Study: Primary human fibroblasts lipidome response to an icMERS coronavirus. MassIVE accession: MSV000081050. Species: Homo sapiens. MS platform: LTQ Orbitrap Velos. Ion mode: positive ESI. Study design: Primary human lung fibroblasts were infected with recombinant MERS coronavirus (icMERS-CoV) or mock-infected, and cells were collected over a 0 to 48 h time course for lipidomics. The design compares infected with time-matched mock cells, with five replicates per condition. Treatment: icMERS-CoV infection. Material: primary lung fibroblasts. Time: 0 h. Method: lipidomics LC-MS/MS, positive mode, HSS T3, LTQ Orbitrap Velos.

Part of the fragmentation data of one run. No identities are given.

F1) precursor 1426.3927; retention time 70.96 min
> 60 %: m/z 355.1773 429.1331
25–60 %: m/z 341.0480 430.2266
5–25 %: m/z 324.9676 327.0442 328.9707 342.0765 343.0326 344.9865 356.1307 357.1612 359.0760 369.2275 415.1109 431.2393 503.1920 504.2121 505.1558 851.5762 1368.3276 1408.4515

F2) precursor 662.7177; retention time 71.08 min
> 60 %: m/z 340.3788
25–60 %: m/z 607.4763 644.7675 645.8014
5–25 %: m/z 354.3424 551.5106 627.9001
≤ 5 %: m/z 284.2908 324.3810 368.4029 578.8246 602.7068 616.8816 618.7066 620.8079 626.8442 632.9562

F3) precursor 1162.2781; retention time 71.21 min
> 60 %: m/z 581.0616 581.8558
25–60 %: m/z 582.7068

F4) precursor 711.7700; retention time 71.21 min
> 60 %: m/z 580.6400
25–60 %: m/z 581.6436
5–25 %: m/z 132.1386 296.3318 324.3634 562.6299
≤ 5 %: m/z 268.3006 352.3947

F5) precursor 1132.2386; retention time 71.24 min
> 60 %: m/z 552.6092 580.6401
25–60 %: m/z 553.6124 581.6436
5–25 %: m/z 296.3318
≤ 5 %: m/z 297.3351 324.3633 562.6294 582.6467

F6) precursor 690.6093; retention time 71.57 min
> 60 %: m/z 312.3260 340.3573
5–25 %: m/z 184.0733 284.2942 368.3887
≤ 5 %: m/z 95.0854 97.1007 109.1007 121.1007 123.1170 137.1331 354.3738 690.6024

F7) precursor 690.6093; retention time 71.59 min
> 60 %: m/z 312.3303 340.3783
25–60 %: m/z 672.7767 673.7407
5–25 %: m/z 284.3541 368.4397 369.4064 371.3990 420.4483 654.7627 671.9311
≤ 5 %: m/z 322.4019 401.4717 419.4995 549.5816 590.9293 604.6669 630.0862 631.8000 632.7274 644.6005 658.9207

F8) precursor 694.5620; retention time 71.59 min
> 60 %: m/z 325.2140
25–60 %: m/z 694.5621
5–25 %: m/z 147.1169 326.2173 369.3519
≤ 5 %: m/z 95.0852 109.1011 123.1165 135.1170 149.1323 161.1324 175.1484 370.3542

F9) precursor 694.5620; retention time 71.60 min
> 60 %: m/z 325.2634
5–25 %: m/z 326.2311
≤ 5 %: m/z 676.7870 677.7903

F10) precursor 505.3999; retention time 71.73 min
> 60 %: m/z 487.5829
25–60 %: m/z 496.6634
5–25 %: m/z 165.1162 252.1900 283.1082 295.3539 411.6799 445.4184 447.5269 469.5275 476.5360 488.5456
≤ 5 %: m/z 251.2425 281.1653 312.3677 361.3641 387.3512 406.1966 408.4912 463.3582 470.3818 486.4768

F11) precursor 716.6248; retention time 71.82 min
> 60 %: m/z 109.1012 123.1165 184.0735
25–60 %: m/z 97.1011 98.1283 106.1293 111.1166 150.8219 151.1473 222.8488 309.8222 363.8044 456.3954 460.2289 575.5040 584.7040 708.7845

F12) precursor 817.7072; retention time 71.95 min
> 60 %: m/z 184.0401
25–60 %: m/z 799.9189
5–25 %: m/z 185.0125 186.0300 581.8452
≤ 5 %: m/z 561.7123 580.8600 761.8801 799.2245 800.9654

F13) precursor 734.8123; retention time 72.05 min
> 60 %: m/z 717.9151
25–60 %: m/z 717.2602
5–25 %: m/z 184.0261 536.6951
≤ 5 %: m/z 155.1211 167.1541 181.1568 183.1884 194.9957 197.1192 211.2378 300.2944 356.4093 370.3885 646.8832 650.8860 715.6312 716.3319

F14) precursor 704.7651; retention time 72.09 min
> 60 %: m/z 686.7686 687.8309
25–60 %: m/z 340.3579
5–25 %: m/z 183.9899 368.4514 382.4472 579.4463 669.8202 676.0314 676.8785
≤ 5 %: m/z 284.3078 312.2997 380.4370 395.4163 453.1965 563.7330 646.1534 648.7457 661.8440 672.7094 673.7084 674.8714

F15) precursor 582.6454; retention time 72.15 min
> 60 %: m/z 563.7991
5–25 %: m/z 564.7612

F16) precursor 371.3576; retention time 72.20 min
> 60 %: m/z 371.3586
≤ 5 %: m/z 109.1018 135.1170 147.1171 148.1205 161.1324 162.1360 216.1834 230.1987 244.2146 245.2171 260.2447 274.2616 352.3961

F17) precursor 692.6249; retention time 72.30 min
> 60 %: m/z 184.0727 356.3856
25–60 %: m/z 354.3707
5–25 %: m/z 97.1009 141.9016 147.1716 161.9259 185.9430 192.1650 230.9713 262.9769 266.3176 363.0754 401.7470 412.9392 442.8947 449.8880 449.9326 537.3485 545.7866 583.4241

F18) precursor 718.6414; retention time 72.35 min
> 60 %: m/z 370.4179
25–60 %: m/z 369.4335 371.4202 701.7899
5–25 %: m/z 351.3767 577.6872 700.9431
≤ 5 %: m/z 184.0750 341.1707 657.8694 699.8412

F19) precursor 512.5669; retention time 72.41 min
> 60 %: m/z 357.3919 358.3950
5–25 %: m/z 356.3889
≤ 5 %: m/z 133.0852 339.3814 340.3833

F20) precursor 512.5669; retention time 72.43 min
> 60 %: m/z 495.5013
25–60 %: m/z 359.3289
5–25 %: m/z 452.4951 494.5428
≤ 5 %: m/z 257.1994 384.4055 454.5317 455.6667 491.4203 493.7332 503.3409

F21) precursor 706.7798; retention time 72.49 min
> 60 %: m/z 184.0736
5–25 %: m/z 338.3793 356.3899
≤ 5 %: m/z 97.1011 109.1010 124.9992 125.1325 158.9942 200.1664 298.0213 341.2545 426.4266 443.9761 492.0351 508.5843 552.5687 632.6936 674.6801

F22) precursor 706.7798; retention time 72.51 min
> 60 %: m/z 689.8397
25–60 %: m/z 356.4364 688.8811
5–25 %: m/z 184.0450 340.4014 351.2763 580.4799 646.7846 660.9625 674.7734 688.0346
≤ 5 %: m/z 139.0722 366.3375 384.6513 454.4575 507.2615 552.7984 583.0955 592.0046 604.5280 670.7211 673.0363

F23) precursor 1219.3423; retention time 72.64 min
> 60 %: m/z 609.6740 610.6769
25–60 %: m/z 608.6713 611.6803
≤ 5 %: m/z 296.3318 297.3346 352.3943 353.3977 591.6630 592.6675 612.6840

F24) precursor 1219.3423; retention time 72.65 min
> 60 %: m/z 609.9031 610.8289
25–60 %: m/z 608.9236
5–25 %: m/z 611.7809

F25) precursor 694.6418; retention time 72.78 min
> 60 %: m/z 370.4005
25–60 %: m/z 369.3943 371.3643 677.7513
5–25 %: m/z 282.3063 327.2617 676.8201
≤ 5 %: m/z 368.3232 597.8723 638.7874 675.8042

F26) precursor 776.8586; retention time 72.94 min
> 60 %: m/z 759.8784
5–25 %: m/z 758.9752
≤ 5 %: m/z 167.0430 169.0503 181.0551 183.1291 184.0032 197.1434 225.1770 370.3665 392.3776 757.6930

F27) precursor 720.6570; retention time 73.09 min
> 60 %: m/z 184.0734
5–25 %: m/z 369.3522 370.3541 608.6341
≤ 5 %: m/z 338.3810 351.2326 354.3766 356.3875 590.6254

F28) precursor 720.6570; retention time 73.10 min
> 60 %: m/z 370.4234 702.5964 703.8686
25–60 %: m/z 184.0055 608.8396
5–25 %: m/z 184.9727 189.1603 298.3707 300.3395 351.3424 352.3951 353.2798 482.6685 569.5235 579.7443 590.8109 605.7827 660.6674 661.8056 662.6063 675.0095 688.2756

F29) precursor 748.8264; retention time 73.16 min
> 60 %: m/z 184.0603 381.3466
25–60 %: m/z 732.0278
5–25 %: m/z 364.4012 607.7252 731.0151
≤ 5 %: m/z 385.3670 510.5566 688.7118 713.0588 716.9009 730.2545

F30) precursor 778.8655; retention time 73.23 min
> 60 %: m/z 761.9527
25–60 %: m/z 654.8100 760.9640
5–25 %: m/z 392.4041 408.4321 409.4484 655.7964 743.7193 760.1912
≤ 5 %: m/z 387.4099 389.3791 390.4126 410.4835 480.7411 507.5853 521.5788 535.6959 580.7951 680.8539 718.9963 731.9218 762.7434

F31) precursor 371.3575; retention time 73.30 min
> 60 %: m/z 244.2112 258.2477 260.2538 274.2864 288.2787
25–60 %: m/z 135.0692 147.0799 148.0735 161.0829 162.0820 175.1257 176.1303 203.1636 204.1447 215.1432 216.1806 230.1912 234.2008 243.2343 245.2378 257.2321 259.2548

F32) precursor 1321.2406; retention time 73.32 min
> 60 %: m/z 737.8053 1303.3232
25–60 %: m/z 694.7614 709.7994 736.8398 738.8549 1302.6310
5–25 %: m/z 680.6377 681.8845 682.6807 695.5900 696.8788 708.8896 710.7228 722.8097 813.8094 1065.3484 1221.0303 1246.1312 1261.5811 1277.3798 1292.1376

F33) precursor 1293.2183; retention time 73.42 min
> 60 %: m/z 1275.3615
25–60 %: m/z 1059.9672
5–25 %: m/z 550.2084 596.7567 638.6934 652.9547 680.7900 681.6483 682.7559 692.6345 924.0917 981.1500 1040.1166 1042.0928 1062.0609 1081.9384 1224.1573 1230.3508 1240.1938 1257.4020 1258.3732 1274.6000

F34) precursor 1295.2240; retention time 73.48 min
> 60 %: m/z 1277.4141
25–60 %: m/z 736.7638 1042.8895
5–25 %: m/z 666.6833 708.8230 788.8292 867.0898 955.2219 1041.9932 1043.5216 1053.1757 1061.0607 1082.9620 1084.9548 1106.3450 1111.2264 1193.3008 1206.6836 1239.5175 1259.3888 1276.3184 1278.5983

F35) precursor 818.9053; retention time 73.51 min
> 60 %: m/z 801.1111
25–60 %: m/z 562.8161 802.0812
5–25 %: m/z 506.7538 534.7854 563.7792 590.8847

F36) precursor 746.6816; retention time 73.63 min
> 60 %: m/z 184.0735
≤ 5 %: m/z 338.3788 605.5511

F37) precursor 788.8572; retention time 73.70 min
> 60 %: m/z 184.0735
≤ 5 %: m/z 185.0771

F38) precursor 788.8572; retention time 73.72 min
> 60 %: m/z 183.9722
25–60 %: m/z 771.9838
5–25 %: m/z 185.0220 753.9356 770.3351 771.0448
≤ 5 %: m/z 552.8539 760.0458 761.1241

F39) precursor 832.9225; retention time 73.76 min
> 60 %: m/z 814.9998 815.9699
5–25 %: m/z 520.7227 561.5427 576.7226 577.7327 590.8311 772.8522 814.3490
≤ 5 %: m/z 184.0464 285.2358 342.3898 355.0164 535.5874 548.8232 575.6525 591.8130 734.9406 773.7091 774.7158 786.3614 797.1149

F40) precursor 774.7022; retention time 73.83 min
> 60 %: m/z 184.0735

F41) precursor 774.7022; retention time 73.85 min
> 60 %: m/z 184.0263 370.4055
25–60 %: m/z 369.4024 371.4222 756.9731 757.8816
5–25 %: m/z 390.4691 714.9034 731.7153 746.0986 747.0443 756.0004
≤ 5 %: m/z 243.2456 260.3163 505.7904 506.5964 604.9888 633.9300 729.0336 730.1971 738.8707 739.8018

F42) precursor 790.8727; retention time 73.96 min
> 60 %: m/z 184.0735 790.8832
5–25 %: m/z 185.0771 300.3254 534.5994
≤ 5 %: m/z 124.9997 186.0776 356.3899 772.8663

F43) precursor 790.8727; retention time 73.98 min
> 60 %: m/z 774.0106
25–60 %: m/z 184.0352 773.1504
5–25 %: m/z 300.3436 534.8008 592.8824 605.5906 649.6411 772.3953
≤ 5 %: m/z 185.1359 241.2820 519.7513 535.7168 552.8395 562.8394 590.9089 591.7736 730.9679 757.3760 759.0930 760.6762

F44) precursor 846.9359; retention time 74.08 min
> 60 %: m/z 846.9374
5–25 %: m/z 534.5986 590.6609
≤ 5 %: m/z 296.3319 535.6015 562.6293 576.6454 591.6646 592.6672 594.6555 828.9290 829.9313 830.9360

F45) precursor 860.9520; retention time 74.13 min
> 60 %: m/z 843.9211
5–25 %: m/z 842.7781
≤ 5 %: m/z 183.1444 197.1951 370.4440 826.0626

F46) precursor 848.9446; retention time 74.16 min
> 60 %: m/z 830.1666
25–60 %: m/z 591.8806
5–25 %: m/z 534.8181 535.8126 590.9045 592.8631 831.1618

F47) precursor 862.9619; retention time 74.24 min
> 60 %: m/z 184.0734 862.9645
5–25 %: m/z 130.8419 141.0633 158.1142 223.0844 248.0608 255.2477 271.8467 286.2778 298.9709 312.6912 374.1429 416.9013 426.9158 440.4476 449.8658 490.1438 663.6977 786.7092 788.8425

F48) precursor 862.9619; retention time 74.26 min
> 60 %: m/z 846.0652
25–60 %: m/z 845.0768
5–25 %: m/z 563.5201 589.6353 591.7330 617.7428 803.1817 803.8691 804.8082 844.2484
≤ 5 %: m/z 184.1796 197.2158 211.1498 371.3203 577.7278 590.8159 603.6642 606.8438 775.2542 779.9609 788.9232 840.4738

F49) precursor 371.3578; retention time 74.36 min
> 60 %: m/z 148.1283 234.2633 244.2334 245.2316 259.2179 289.3129
25–60 %: m/z 136.0565 147.0824 161.0933 162.1341 163.1809 176.1276 190.2241 204.1664 205.1889 216.2321 220.2302 243.2360 248.2318 260.2786 288.3399 355.2702

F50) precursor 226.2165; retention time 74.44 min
> 60 %: m/z 166.1725 208.1898
25–60 %: m/z 209.1885
5–25 %: m/z 126.1476 136.8841 140.1869 184.1925 185.0497 191.1551
≤ 5 %: m/z 83.0550 94.0105 110.1037 124.1030 127.1206 151.0982 155.0813

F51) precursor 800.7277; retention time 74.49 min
> 60 %: m/z 184.0735
5–25 %: m/z 476.5198
≤ 5 %: m/z 95.0854 109.1010 121.1015 123.1169 369.3520 770.8470 782.8545

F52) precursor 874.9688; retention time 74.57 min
> 60 %: m/z 857.0919 858.0728
25–60 %: m/z 562.7294
5–25 %: m/z 563.7285 590.7810 591.7043 618.8158 619.8058
≤ 5 %: m/z 646.8453

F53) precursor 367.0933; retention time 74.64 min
> 60 %: m/z 135.1168 233.2219 279.8035 303.0780 318.2290 349.2756
25–60 %: m/z 95.9362 95.9399 98.1163 349.3192

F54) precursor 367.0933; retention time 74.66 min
> 60 %: m/z 309.0508
25–60 %: m/z 340.1378 349.3639
5–25 %: m/z 307.1865
≤ 5 %: m/z 121.0990 226.1908 279.2780 293.3240 307.9297 311.3361 321.3797 323.3119 325.2773 331.3362 339.3457 348.2256

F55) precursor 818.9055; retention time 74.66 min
> 60 %: m/z 184.0735
25–60 %: m/z 818.9072
5–25 %: m/z 185.0770 186.0777
≤ 5 %: m/z 125.0000 800.8911

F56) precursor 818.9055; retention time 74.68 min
> 60 %: m/z 184.0202 801.9684
25–60 %: m/z 800.9836
5–25 %: m/z 184.9605 186.0341 547.6155 562.7518 590.7304 758.8938 773.6175 786.6066
≤ 5 %: m/z 506.6798 521.5464 534.6436 548.6931 566.4938 580.6428 759.7278 760.8057 782.8256

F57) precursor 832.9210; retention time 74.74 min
> 60 %: m/z 184.0732
25–60 %: m/z 832.9318
5–25 %: m/z 185.0783 300.3251 324.3883 356.3897 461.0582 814.9039
≤ 5 %: m/z 106.9407 130.1285 200.7813 573.1295 777.7327

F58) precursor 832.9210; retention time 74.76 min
> 60 %: m/z 815.0178 815.9307
5–25 %: m/z 184.0253 255.2602 355.0616 356.3439 464.4684 524.6408 547.5879 561.5980 563.7957 619.8094 649.6212 660.6972 691.8362 706.6955 773.0082 773.7898 786.9173 797.9023 813.5689
≤ 5 %: m/z 566.2324

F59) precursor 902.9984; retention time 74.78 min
> 60 %: m/z 885.9289
5–25 %: m/z 603.7689 884.4984
≤ 5 %: m/z 631.7636 866.8896 886.6550

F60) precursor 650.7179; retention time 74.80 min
> 60 %: m/z 328.3511
5–25 %: m/z 338.3609 356.4119 632.7639
≤ 5 %: m/z 352.3891 370.4103 454.4814 496.6686 633.7962

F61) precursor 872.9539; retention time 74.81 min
> 60 %: m/z 184.0735 872.9470
≤ 5 %: m/z 97.1006 109.1002 111.1155 127.8801 152.1520 225.1664 309.2847 413.9682 414.0134 450.3997 584.2960 596.3346 629.2488 636.6960 663.9642 669.5286 779.0726 800.1111 855.9114

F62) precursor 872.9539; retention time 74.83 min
> 60 %: m/z 855.0233 856.0031
25–60 %: m/z 636.8319
5–25 %: m/z 547.8163 575.6790 604.8470 813.6091 814.8369 837.2797 838.0922 840.8925
≤ 5 %: m/z 183.9286 373.3525 573.8535 588.6821 590.7523 592.7282 601.6736 646.8790 805.2671 831.0197 845.1848

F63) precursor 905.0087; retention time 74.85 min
> 60 %: m/z 888.1661
25–60 %: m/z 887.3495
5–25 %: m/z 356.4391 548.8266 549.9318 577.6866 579.9084 603.8115 604.8571 605.8095 607.8161 633.9647 845.1895 869.6595 886.3447
≤ 5 %: m/z 268.2739 519.5159 551.8947 575.7637 576.8258 602.7952 622.6844
